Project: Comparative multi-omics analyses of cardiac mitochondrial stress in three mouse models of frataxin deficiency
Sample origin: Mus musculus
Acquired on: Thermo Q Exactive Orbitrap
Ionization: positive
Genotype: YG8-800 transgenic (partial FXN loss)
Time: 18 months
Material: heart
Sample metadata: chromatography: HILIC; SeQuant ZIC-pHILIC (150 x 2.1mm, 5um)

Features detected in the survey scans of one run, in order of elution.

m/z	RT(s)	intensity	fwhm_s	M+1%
173.128	476	8.3e4	13	-
193.118	476	6.2e4	13	-
168.065	477	5.2e4	20	-
166.107	478	2.8e5	13	8
129.102	478	1.9e5	13	-
203.103	478	8.2e4	13	-
96.064	478	3.5e4	71	-
448.082	480	4.0e4	14	-
426.099	481	1.6e5	13	16
166.072	482	5.1e4	13	-
145.072	482	3.8e4	10	-
205.104	483	8.7e4	11	-
228.083	483	5.0e4	14	-
182.117	485	5.1e5	49	-
160.133	485	2.5e5	14	8
243.060	485	2.0e5	11	-
144.982	485	1.4e5	77	-
217.118	485	9.6e4	11	-
198.124	485	7.5e4	11	-
188.054	485	6.7e4	15	-
330.059	485	5.9e4	10	-
187.108	486	3.4e5	11	9
148.097	486	2.6e5	13	6
236.037	486	1.2e5	20	12
190.107	486	9.6e4	45	-
277.014	486	7.5e4	18	-
84.081	486	6.2e4	80	-
307.025	486	3.3e4	15	-
88.076	487	3.4e5	15	-
257.074	487	3.1e5	12	10
144.102	487	6.7e4	16	-
224.128	487	6.5e4	15	-
239.138	487	5.8e4	25	-
276.126	487	5.4e4	11	-
305.162	487	3.6e4	11	-
339.132	487	3.3e4	9	-
135.003	488	1.5e5	19	-
194.084	488	9.0e4	35	-
273.048	488	6.4e4	11	-
183.121	488	4.8e4	48	-
362.085	488	4.5e4	10	-
235.092	488	3.4e4	11	-
188.032	488	3.1e4	64	-
146.980	490	6.1e4	75	-
117.066	491	3.3e4	47	-
224.113	492	1.7e5	12	9
101.071	492	1.3e5	107	-
94.065	492	1.2e5	24	-
146.165	492	1.0e5	54	-
176.139	492	9.8e4	20	-
155.081	492	6.6e4	33	-
86.060	493	7.3e4	101	-
262.068	493	3.4e4	12	-
292.035	493	3.1e4	69	-
194.117	495	5.0e5	36	-
220.118	495	8.6e4	16	-
136.062	496	4.2e5	59	-
105.042	496	4.1e5	206	6
192.123	496	2.9e5	11	10
206.046	496	2.6e5	11	8
112.087	496	2.4e5	47	-
228.027	496	1.5e5	11	-
103.086	496	1.1e5	43	-
219.134	496	1.1e5	11	-
137.071	496	9.1e4	35	-
113.071	496	8.2e4	68	-
131.081	496	7.9e4	12	-
129.066	496	5.1e4	71	-
262.091	496	3.6e4	15	-
92.070	496	3.5e4	39	-
228.098	496	3.1e4	10	-
270.147	496	3.0e4	10	-
152.070	497	1.5e5	11	-
249.082	497	8.2e4	11	-
118.081	497	8.0e4	6	-
271.063	497	4.2e4	11	-
301.142	497	4.0e4	7	-
118.080	497	3.3e4	16	-
215.139	498	1.9e5	12	14
119.016	498	5.5e4	10	-
162.050	500	1.9e5	10	-
213.123	500	1.3e5	52	-
241.103	500	1.3e5	11	-
305.134	500	5.3e4	11	-
236.072	500	4.9e4	17	-
244.053	500	4.1e4	10	-
164.067	500	3.8e4	31	-
263.085	501	1.1e5	12	16
159.113	501	1.0e5	21	-
168.077	501	6.3e4	14	-
304.061	501	4.9e4	14	-
247.093	501	4.2e4	14	-
361.119	501	3.3e4	9	-
156.077	501	3.1e4	17	-
261.120	501	3.0e4	29	-
277.089	502	4.6e5	9	10
192.074	502	2.2e5	10	8
235.080	502	9.0e4	29	-
146.081	502	8.0e4	19	-
172.116	502	7.0e4	63	-
405.199	502	5.3e4	19	-
109.076	502	4.0e4	43	-
171.089	502	3.6e4	10	-
126.102	502	3.6e4	57	-
263.136	502	3.3e4	10	-
327.158	503	1.2e5	9	-
231.134	503	5.1e4	21	-
198.087	503	4.5e4	12	-
214.056	503	3.8e4	14	-
139.086	503	3.7e4	70	-
70.065	505	4.1e5	10	-
328.062	505	5.0e4	10	-
200.027	505	3.3e4	7	-
284.098	506	5.0e5	14	9
136.062	506	3.4e5	6	-
322.054	506	2.9e5	10	16
160.034	506	2.5e5	10	-
250.051	506	1.7e5	16	-
239.087	506	1.4e5	10	-
161.092	506	1.1e5	11	-
157.097	506	1.1e5	12	-
227.100	506	7.6e4	9	-
208.069	506	5.8e4	9	-
170.081	506	5.7e4	11	-
347.106	506	5.5e4	9	-
138.052	506	5.0e4	10	-
147.117	506	4.8e4	12	-
218.113	506	4.6e4	17	-
255.065	506	4.2e4	10	-
297.079	506	3.9e4	6	-
242.151	506	3.0e4	14	-
299.118	507	4.6e5	9	9
152.057	507	4.0e5	12	6
174.149	507	3.4e5	11	11
261.069	507	7.5e4	10	-
245.012	507	5.0e4	9	-
172.133	507	4.9e4	12	-
153.066	507	4.8e4	32	-
302.046	507	4.4e4	9	-
315.092	507	4.0e4	5	-
391.058	507	3.5e4	9	-
143.118	507	3.3e4	20	-
241.079	508	1.6e5	11	-
186.073	508	8.1e4	9	-
393.297	508	3.4e4	11	-
89.071	508	3.2e4	75	-
220.043	508	3.0e4	11	-
219.098	510	1.8e5	10	-
148.114	510	1.4e5	14	13
105.104	510	9.7e4	15	-
263.061	510	4.4e4	7	-
181.014	510	3.9e4	22	-
112.076	510	3.8e4	81	-
158.117	510	3.7e4	34	-
149.023	510	3.1e4	15	-
164.092	511	1.4e5	10	-
143.081	511	8.2e4	42	-
274.092	511	4.5e4	10	-
164.074	512	2.9e5	12	8
147.047	512	2.0e5	10	14
229.119	512	9.3e4	11	-
192.944	512	7.8e4	12	-
346.110	512	5.1e4	10	-
404.032	512	4.6e4	6	-
197.980	512	3.3e4	12	-
124.076	513	2.2e5	14	6
142.086	513	1.6e5	7	-
229.176	513	1.6e5	14	-
267.136	513	1.4e5	12	-
229.129	513	1.3e5	6	-
235.066	513	9.0e4	11	-
239.106	513	6.7e4	9	-
120.065	513	6.4e4	9	-
324.128	513	5.9e4	11	-
149.071	513	4.8e4	57	-
123.941	513	4.3e4	12	-
107.967	514	3.5e5	15	-
319.054	514	1.2e5	16	-
209.052	514	5.3e4	12	-
207.081	514	4.5e4	22	-
225.029	514	4.3e4	10	-
251.184	514	4.0e4	37	-
172.112	514	3.1e4	35	-
191.102	516	3.9e5	10	8
141.066	516	1.0e5	10	-
332.254	516	9.0e4	11	-
184.045	516	7.5e4	36	-
114.055	516	7.2e4	18	-
146.019	516	6.1e4	35	-
125.083	516	5.6e4	11	-
320.044	516	5.0e4	4	-
70.065	517	2.3e5	12	-
142.086	517	2.2e5	7	-
148.993	517	1.1e5	19	-
174.014	517	6.1e4	7	-
130.050	517	5.0e4	7	-
224.084	517	4.8e4	9	-
214.996	517	4.5e4	9	-
222.055	518	2.3e5	168	11
72.080	518	2.1e5	11	-
